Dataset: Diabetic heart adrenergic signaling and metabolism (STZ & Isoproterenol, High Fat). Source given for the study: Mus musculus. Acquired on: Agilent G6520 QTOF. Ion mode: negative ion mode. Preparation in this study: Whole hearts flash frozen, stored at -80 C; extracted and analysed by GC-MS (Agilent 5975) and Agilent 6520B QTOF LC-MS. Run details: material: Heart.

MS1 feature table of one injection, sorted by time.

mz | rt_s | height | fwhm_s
419.188 | 843 | 9.9e2 | 18
419.252 | 843 | 9.8e2 | 14
1004.972 | 843 | 7.0e2 | 61
619.310 | 844 | 8.5e2 | 8
285.081 | 844 | 7.5e2 | 23
475.272 | 845 | 1.2e3 | 8
361.169 | 845 | 9.9e2 | 9
391.239 | 845 | 9.0e2 | 30
257.805 | 845 | 8.1e2 | 45
699.339 | 845 | 7.9e2 | 12
544.278 | 845 | 7.5e2 | 41
274.864 | 846 | 8.3e2 | 78
261.113 | 846 | 7.8e2 | 20
294.872 | 846 | 7.4e2 | 13
984.955 | 846 | 7.2e2 | 77
446.218 | 847 | 1.1e3 | 15
196.982 | 847 | 1.1e3 | 124
256.945 | 847 | 1.0e3 | 27
366.870 | 847 | 9.6e2 | 26
532.287 | 847 | 9.3e2 | 10
402.125 | 847 | 8.9e2 | 6
663.325 | 847 | 8.8e2 | 59
321.177 | 847 | 7.8e2 | 64
605.315 | 847 | 6.7e2 | 4
432.241 | 848 | 1.2e3 | 18
217.090 | 848 | 7.8e2 | 17
547.282 | 848 | 7.3e2 | 14
511.275 | 848 | 6.8e2 | 7
278.136 | 849 | 9.8e2 | 10
291.083 | 849 | 9.0e2 | 44
255.215 | 849 | 8.8e2 | 12
328.943 | 849 | 8.6e2 | 37
697.313 | 849 | 7.9e2 | 5
465.241 | 849 | 7.5e2 | 15
414.230 | 849 | 7.0e2 | 37
290.887 | 850 | 7.8e2 | 11
635.183 | 850 | 7.4e2 | 21
665.318 | 850 | 7.2e2 | 34
233.032 | 851 | 1.1e3 | 7
532.279 | 851 | 8.3e2 | 11
525.300 | 851 | 8.0e2 | 16
729.325 | 851 | 7.4e2 | 33
543.266 | 851 | 6.9e2 | 11
262.990 | 852 | 1.2e3 | 52
415.153 | 852 | 7.5e2 | 20
293.870 | 852 | 7.5e2 | 9
257.911 | 853 | 8.8e2 | 16
271.085 | 853 | 7.8e2 | 22
545.273 | 853 | 7.8e2 | 10
177.023 | 853 | 7.5e2 | 14
235.908 | 853 | 7.3e2 | 38
828.955 | 853 | 7.0e2 | 110
591.290 | 853 | 6.7e2 | 18
504.264 | 854 | 1.3e3 | 21
289.894 | 854 | 1.1e3 | 11
372.111 | 854 | 7.0e2 | 20
328.007 | 854 | 6.7e2 | 28
516.256 | 855 | 9.8e2 | 17
275.038 | 855 | 8.2e2 | 10
521.084 | 855 | 7.9e2 | 20
290.890 | 855 | 7.8e2 | 5
406.229 | 855 | 7.4e2 | 8
259.963 | 855 | 7.2e2 | 5
146.021 | 855 | 7.0e2 | 9
502.241 | 856 | 1.2e3 | 69
418.214 | 856 | 9.2e2 | 10
643.331 | 856 | 8.5e2 | 43
278.140 | 856 | 8.4e2 | 26
984.948 | 856 | 7.2e2 | 33
699.345 | 856 | 6.7e2 | 8
248.030 | 857 | 8.0e2 | 34
255.805 | 857 | 7.9e2 | 9
256.943 | 857 | 6.7e2 | 16
475.269 | 859 | 1.3e3 | 12
289.056 | 859 | 9.9e2 | 24
499.258 | 859 | 9.9e2 | 49
471.239 | 860 | 1.2e3 | 121
446.222 | 860 | 1.1e3 | 29
312.889 | 860 | 1.1e3 | 40
607.348 | 860 | 1.0e3 | 21
636.329 | 860 | 8.9e2 | 41
527.253 | 860 | 8.7e2 | 22
448.254 | 861 | 1.2e3 | 12
290.888 | 861 | 9.0e2 | 4
270.884 | 861 | 8.4e2 | 7
318.127 | 861 | 7.6e2 | 13
485.246 | 861 | 7.5e2 | 16
582.342 | 862 | 1.3e3 | 156
637.317 | 862 | 1.2e3 | 6
727.329 | 862 | 1.0e3 | 113
431.253 | 862 | 9.1e2 | 39
316.047 | 862 | 8.6e2 | 73
519.261 | 862 | 8.6e2 | 8
415.158 | 862 | 8.0e2 | 16
431.152 | 863 | 1.3e3 | 8
346.079 | 863 | 8.8e2 | 17
389.110 | 863 | 8.7e2 | 14
514.257 | 863 | 8.1e2 | 7
294.875 | 863 | 7.9e2 | 63
697.320 | 863 | 7.5e2 | 55
